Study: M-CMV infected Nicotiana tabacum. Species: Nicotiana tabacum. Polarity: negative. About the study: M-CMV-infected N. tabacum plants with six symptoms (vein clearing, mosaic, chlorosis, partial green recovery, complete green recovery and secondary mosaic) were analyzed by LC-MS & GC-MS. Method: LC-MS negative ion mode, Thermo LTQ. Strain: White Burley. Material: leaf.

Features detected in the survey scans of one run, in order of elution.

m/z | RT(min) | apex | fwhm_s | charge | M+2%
645.2 | 3.05 | 2.1e3 | 2 | 1 | -
375.2 | 3.05 | 2.0e3 | 3 | 1 | -
397.1 | 3.05 | 1.0e3 | 3 | - | -
477.3 | 3.05 | 1.0e3 | 2 | 1 | -
370.3 | 3.05 | 8.6e2 | 3 | - | -
146.0 | 3.05 | 4.1e3 | 13 | - | -
357.3 | 3.05 | 2.9e3 | 3 | - | -
222.6 | 3.05 | 2.8e3 | 8 | - | -
252.7 | 3.05 | 2.0e3 | 3 | - | -
160.2 | 3.05 | 1.4e3 | 8 | - | -
358.3 | 3.05 | 1.3e3 | 4 | - | -
356.6 | 3.05 | 1.0e3 | 3 | - | -
857.7 | 3.05 | 9.6e2 | 3 | - | -
431.3 | 3.05 | 8.5e2 | 5 | - | -
374.3 | 3.05 | 7.5e2 | 2 | - | -
251.0 | 3.06 | 2.5e3 | 4 | - | -
836.3 | 3.06 | 1.5e3 | 4 | 1 | -
670.3 | 3.06 | 1.1e3 | 3 | 1 | -
441.3 | 3.06 | 9.0e2 | 3 | - | -
248.2 | 3.06 | 8.9e2 | 3 | - | -
643.2 | 3.06 | 8.4e2 | 6 | 1 | -
253.1 | 3.07 | 1.7e3 | 3 | - | -
507.2 | 3.07 | 1.2e3 | 4 | - | -
523.3 | 3.07 | 8.0e2 | 3 | - | -
350.5 | 3.08 | 1.2e3 | 2 | - | -
293.1 | 3.08 | 1.2e3 | 2 | - | -
316.3 | 3.08 | 9.7e2 | 3 | - | -
242.2 | 3.08 | 9.5e2 | 7 | - | -
641.3 | 3.08 | 8.0e2 | 5 | - | -
647.3 | 3.09 | 2.6e3 | 3 | 1 | 17
315.2 | 3.09 | 2.5e3 | 2 | - | -
448.2 | 3.09 | 2.4e3 | 2 | - | -
423.3 | 3.09 | 1.5e3 | 2 | - | -
667.3 | 3.09 | 1.4e3 | 2 | - | -
407.3 | 3.09 | 1.3e3 | 3 | - | -
451.1 | 3.09 | 1.2e3 | 2 | - | -
258.9 | 3.09 | 7.4e2 | 7 | - | -
445.3 | 3.10 | 4.2e3 | 2 | 1 | -
421.3 | 3.10 | 2.6e3 | 2 | 1 | -
342.7 | 3.10 | 2.6e3 | 2 | - | -
740.4 | 3.10 | 1.9e3 | 2 | 1 | -
263.1 | 3.10 | 1.8e3 | 3 | - | -
708.4 | 3.10 | 1.6e3 | 2 | 1 | -
444.4 | 3.10 | 9.2e2 | 5 | - | -
800.5 | 3.10 | 7.9e2 | 3 | - | -
362.4 | 3.10 | 7.7e2 | 3 | - | -
725.3 | 3.10 | 3.6e3 | 4 | 1 | 15
548.3 | 3.10 | 2.5e3 | 2 | 1 | -
403.4 | 3.10 | 2.4e3 | 4 | - | -
748.3 | 3.10 | 1.6e3 | 2 | - | -
732.3 | 3.10 | 1.6e3 | 2 | 1 | -
746.3 | 3.10 | 1.6e3 | 3 | - | -
747.3 | 3.10 | 1.5e3 | 2 | - | -
315.0 | 3.10 | 1.4e3 | 8 | - | -
415.3 | 3.10 | 1.2e3 | 2 | - | -
825.4 | 3.10 | 8.6e2 | 4 | - | -
730.3 | 3.11 | 4.5e3 | 2 | 1 | -
341.2 | 3.11 | 1.1e3 | 2 | - | -
645.1 | 3.12 | 3.5e3 | 1 | 1 | -
480.6 | 3.12 | 1.2e3 | 4 | - | -
222.2 | 3.12 | 1.1e3 | 6 | - | -
405.3 | 3.12 | 1.1e3 | 4 | - | -
682.9 | 3.12 | 9.6e2 | 1 | - | -
258.5 | 3.12 | 7.2e2 | 5 | - | -
481.2 | 3.13 | 4.0e3 | 3 | - | -
429.2 | 3.14 | 3.5e3 | 3 | - | -
775.3 | 3.14 | 2.8e3 | 3 | - | -
471.0 | 3.14 | 2.5e3 | 2 | 1 | -
450.2 | 3.14 | 2.3e3 | 2 | - | -
409.3 | 3.14 | 2.3e3 | 1 | - | -
317.4 | 3.14 | 1.7e3 | 9 | - | -
423.3 | 3.14 | 1.6e3 | 2 | - | -
156.4 | 3.14 | 1.3e3 | 7 | - | -
485.3 | 3.14 | 1.3e3 | 2 | - | -
410.3 | 3.14 | 1.2e3 | 2 | - | -
453.1 | 3.14 | 1.2e3 | 3 | 1 | -
425.3 | 3.14 | 1.0e3 | 6 | - | -
452.6 | 3.14 | 9.8e2 | 5 | - | -
468.6 | 3.14 | 9.8e2 | 3 | - | -
500.6 | 3.14 | 8.9e2 | 3 | - | -
513.0 | 3.14 | 8.9e2 | 4 | - | -
819.3 | 3.14 | 8.8e2 | 4 | - | -
479.3 | 3.14 | 2.3e3 | 2 | - | -
853.2 | 3.14 | 1.5e3 | 2 | 1 | -
214.2 | 3.15 | 3.5e3 | 2 | - | -
267.1 | 3.15 | 1.8e3 | 3 | - | -
869.5 | 3.15 | 1.4e3 | 2 | 1 | -
401.2 | 3.15 | 1.0e3 | 4 | - | -
643.4 | 3.15 | 9.1e2 | 4 | 1 | -
236.1 | 3.15 | 9.0e2 | 2 | - | -
517.3 | 3.15 | 8.2e2 | 4 | - | -
570.7 | 3.15 | 7.8e2 | 5 | - | -
742.4 | 3.15 | 7.8e2 | 5 | - | -
426.3 | 3.15 | 7.3e2 | 4 | - | -
111.1 | 3.16 | 2.2e3 | 11 | - | -
206.9 | 3.16 | 2.0e3 | 23 | - | -
300.2 | 3.16 | 1.2e3 | 3 | - | -
365.2 | 3.16 | 1.2e3 | 3 | - | -
599.1 | 3.16 | 8.5e2 | 4 | - | -
542.6 | 3.16 | 7.3e2 | 5 | - | -
